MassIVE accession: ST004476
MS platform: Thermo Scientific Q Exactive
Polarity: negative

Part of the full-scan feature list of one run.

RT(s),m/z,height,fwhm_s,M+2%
163,437.295,1.2e5,2,-
163,325.184,1.1e5,13,-
163,231.160,1.0e5,6,-
163,472.877,9.7e4,3,-
163,122.023,9.7e4,13,-
163,72.993,8.9e4,13,-
163,467.103,8.6e4,2,-
163,100.934,7.0e4,2,-
163,203.129,6.9e4,4,-
163,242.176,6.7e4,3,-
163,418.601,6.3e4,3,-
164,86.025,3.4e5,201,-
164,201.113,2.1e5,5,-
164,118.041,1.9e5,13,-
164,448.173,1.7e5,5,-
164,213.186,1.6e5,15,-
164,97.041,1.2e5,14,-
164,117.019,1.1e5,101,-
164,157.006,9.0e4,12,-
164,199.097,8.9e4,7,-
164,102.056,7.9e4,1,-
164,206.942,7.1e4,11,-
164,82.954,6.6e4,13,-
164,139.076,6.3e4,11,-
164,125.097,6.2e4,11,-
164,157.050,1.5e5,11,-
164,165.055,1.4e5,7,-
164,162.112,1.2e5,13,-
164,137.036,1.0e5,89,-
164,229.144,1.0e5,6,-
164,110.036,8.9e4,7,-
164,180.041,8.3e4,12,-
164,345.264,7.9e4,4,-
164,465.103,7.3e4,3,-
164,187.061,7.1e4,9,-
164,286.202,6.7e4,6,-
164,137.967,6.0e4,2,-
164,149.009,2.1e5,5,-
164,115.004,1.0e5,5,-
164,119.050,7.2e4,5,-
